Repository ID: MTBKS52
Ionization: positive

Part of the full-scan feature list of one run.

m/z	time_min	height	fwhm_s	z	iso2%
547.498	17.57	3.4e1	10	-	-
611.525	17.57	2.2e1	4	-	-
575.531	17.58	4.4e1	3	-	-
128.146	17.58	3.7e1	3	-	-
528.541	17.58	2.2e1	3	-	-
665.448	17.58	1.6e1	6	-	-
401.294	17.59	5.0e1	17	-	-
102.129	17.59	4.5e1	7	-	-
201.240	17.59	3.7e1	4	-	-
406.333	17.59	2.9e1	20	-	-
555.560	17.59	2.7e1	5	-	-
371.284	17.59	2.3e1	5	-	-
147.990	17.59	1.9e1	4	-	-
124.093	17.59	1.4e1	7	-	-
670.631	17.60	4.6e1	3	-	-
598.620	17.60	4.1e1	4	-	-
357.266	17.60	4.0e1	14	-	-
487.366	17.60	3.5e1	4	-	-
765.543	17.60	2.3e1	3	-	-
621.438	17.60	1.8e1	4	-	-
730.692	17.61	5.0e1	4	-	-
640.583	17.61	4.4e1	4	-	-
534.508	17.61	3.9e1	7	-	-
413.270	17.61	3.4e1	9	-	-
129.991	17.61	3.3e1	21	-	-
697.641	17.61	3.3e1	13	-	-
533.376	17.61	2.8e1	5	-	-
675.527	17.61	1.8e1	6	-	-
675.651	17.61	4.7e1	7	-	-
145.985	17.61	3.1e1	7	-	-
543.470	17.61	2.4e1	4	-	-
401.947	17.61	1.7e1	5	-	-
528.563	17.61	1.7e1	4	-	-
452.400	17.61	1.6e1	8	-	-
728.664	17.62	4.2e1	6	-	-
385.294	17.62	3.1e1	8	-	-
489.334	17.62	2.3e1	9	-	-
785.690	17.62	1.8e1	5	-	-
689.671	17.63	5.0e1	14	-	-
687.657	17.63	4.9e1	8	-	-
563.523	17.63	4.6e1	6	-	-
726.669	17.63	3.7e1	13	-	-
362.934	17.63	2.7e1	5	-	-
752.519	17.63	2.6e1	3	-	-
469.931	17.63	2.3e1	7	-	-
784.718	17.63	1.9e1	11	-	-
780.731	17.63	1.8e1	5	-	-
657.603	17.64	5.3e1	10	-	-
714.671	17.64	4.4e1	7	-	-
559.497	17.64	3.2e1	4	-	-
906.767	17.64	3.2e1	6	-	-
708.527	17.64	2.8e1	9	-	-
507.461	17.64	1.7e1	3	-	-
265.970	17.65	5.3e1	6	-	-
645.608	17.65	5.3e1	13	-	-
766.710	17.65	3.1e1	5	-	-
575.523	17.66	4.6e1	6	-	-
600.542	17.66	4.3e1	11	-	-
698.654	17.66	4.2e1	8	-	-
694.504	17.66	3.5e1	13	-	-
921.719	17.66	3.4e1	4	-	-
922.745	17.66	2.9e1	6	-	-
597.624	17.66	2.8e1	5	-	-
770.704	17.66	2.5e1	4	-	-
570.604	17.66	2.4e1	7	-	-
494.459	17.66	2.2e1	8	-	-
399.318	17.66	2.2e1	7	-	-
598.630	17.66	2.1e1	4	-	-
513.515	17.66	1.2e1	3	-	-
656.603	17.67	5.2e1	14	-	-
548.523	17.67	5.1e1	3	-	-
510.501	17.67	3.7e1	19	-	-
754.702	17.67	3.1e1	5	-	-
694.494	17.67	3.0e1	6	-	-
713.669	17.67	2.3e1	8	-	-
304.978	17.67	2.0e1	9	-	-
485.379	17.67	1.5e1	3	-	-
526.424	17.67	1.4e1	4	-	-
331.206	17.67	1.4e1	3	-	-
614.555	17.67	5.1e1	7	-	-
786.726	17.67	2.2e1	3	-	-
685.452	17.67	1.9e1	3	-	-
281.940	17.67	1.3e1	3	-	-
687.637	17.68	4.9e1	9	-	-
540.553	17.68	4.6e1	5	-	-
742.690	17.68	3.0e1	4	-	-
498.404	17.68	2.3e1	3	-	-
505.437	17.68	2.1e1	3	-	-
542.472	17.68	2.1e1	4	-	-
515.426	17.68	1.7e1	3	-	-
528.552	17.68	1.5e1	5	-	-
565.549	17.69	5.3e1	8	-	-
563.533	17.69	5.0e1	19	-	-
628.566	17.69	4.7e1	8	-	-
670.620	17.69	4.3e1	4	-	-
685.629	17.69	3.9e1	10	-	-
522.503	17.69	3.6e1	4	-	-
758.713	17.69	3.4e1	3	-	-
626.562	17.69	3.3e1	9	-	-
570.497	17.69	3.2e1	3	-	-
521.476	17.69	2.9e1	6	-	-
380.336	17.69	1.9e1	4	-	-
695.491	17.69	1.8e1	7	-	-
586.515	17.70	4.4e1	5	-	-
691.674	17.70	3.7e1	5	-	-
921.731	17.70	3.7e1	7	-	-
611.532	17.70	2.8e1	7	-	-
511.496	17.70	2.3e1	10	-	-
526.530	17.71	5.0e1	6	1	-
701.653	17.71	5.0e1	3	-	-
512.519	17.71	3.7e1	11	-	-
760.718	17.71	3.6e1	3	-	-
535.504	17.71	3.4e1	6	-	-
719.572	17.71	3.0e1	6	-	-
484.387	17.71	2.0e1	4	-	-
331.214	17.71	1.3e1	6	-	-
525.517	17.72	3.3e1	5	-	-
675.643	17.72	5.3e1	5	-	-
600.547	17.72	4.3e1	7	-	-
699.642	17.72	4.2e1	7	-	-
727.671	17.72	3.2e1	3	-	-
555.578	17.72	2.4e1	3	-	-
506.459	17.72	2.1e1	8	-	-
339.351	17.72	1.6e1	7	-	-
560.513	17.73	4.4e1	6	-	-
535.487	17.73	4.2e1	7	-	-
669.611	17.73	3.9e1	5	-	-
508.483	17.73	3.0e1	4	-	-
521.485	17.73	2.8e1	5	-	-
532.479	17.73	2.8e1	4	-	-
326.879	17.73	1.2e1	5	-	-
574.530	17.74	4.9e1	8	-	-
560.503	17.74	4.2e1	6	-	-
639.560	17.74	4.1e1	4	-	-
728.678	17.74	3.7e1	3	-	-
570.593	17.74	3.6e1	7	-	-
752.703	17.74	3.2e1	5	-	-
523.498	17.74	3.0e1	4	-	-
391.282	17.74	2.3e1	4	-	-
542.564	17.74	2.3e1	5	-	-
341.267	17.74	1.6e1	8	-	-
567.564	17.75	5.2e1	5	-	-
642.599	17.75	4.5e1	4	-	-
572.507	17.75	4.3e1	10	-	-
639.662	17.75	3.7e1	5	-	-
724.684	17.75	3.3e1	4	-	-
217.104	17.75	2.4e1	3	-	-
495.472	17.75	2.4e1	6	-	-
583.490	17.75	2.2e1	4	-	-
273.170	17.75	1.8e1	5	-	-
135.006	17.75	1.5e1	14	-	-
589.547	17.76	5.0e1	5	-	-
535.495	17.76	4.1e1	3	-	-
900.804	17.76	3.1e1	3	1	-
530.461	17.76	2.3e1	4	-	-
480.456	17.76	2.0e1	7	-	-
371.277	17.76	1.9e1	3	-	-
536.519	17.77	5.0e1	11	-	-
628.579	17.77	4.9e1	5	-	-
697.649	17.77	4.1e1	3	-	-
598.619	17.77	3.7e1	4	-	-
571.498	17.77	2.9e1	4	-	-
738.701	17.77	2.9e1	6	-	-
731.702	17.77	2.8e1	4	-	-
509.487	17.77	2.6e1	7	-	-
728.605	17.77	2.0e1	6	-	-
776.759	17.77	1.6e1	3	-	-
549.517	17.77	4.9e1	14	-	-
534.502	17.77	4.5e1	7	-	-
556.574	17.77	4.1e1	4	-	-
613.550	17.77	4.1e1	5	-	-
708.509	17.77	2.7e1	2	-	-
336.306	17.77	1.8e1	3	-	-
136.025	17.77	1.2e1	5	-	-
586.526	17.78	3.5e1	2	-	-
357.265	17.78	3.3e1	3	-	-
520.477	17.78	3.1e1	5	-	-
751.530	17.78	2.5e1	3	-	-
498.509	17.78	2.1e1	11	-	-
170.100	17.78	1.7e1	3	-	-
527.846	17.79	3.9e1	4	-	-
545.472	17.79	3.9e1	14	-	-
145.991	17.79	3.6e1	3	-	-
737.687	17.79	2.9e1	10	-	-
716.564	17.82	1.8e1	4	-	-
178.996	17.83	4.9e1	3	-	-
215.891	17.83	1.9e1	4	-	-
358.817	17.83	4.9e1	6	-	-
475.728	17.83	2.8e1	5	-	-
163.999	17.83	2.3e1	5	-	-
124.961	17.84	3.4e1	6	-	-
520.717	17.84	3.2e1	4	-	-
130.010	17.84	2.1e1	7	-	-
158.006	17.85	4.3e1	11	-	-
137.990	17.85	2.5e1	5	-	-
153.017	17.85	1.1e1	4	-	-
534.653	17.87	1.8e1	3	-	-
396.746	17.88	4.8e1	3	-	-
425.767	17.88	4.1e1	4	-	-
446.718	17.88	3.5e1	6	-	-
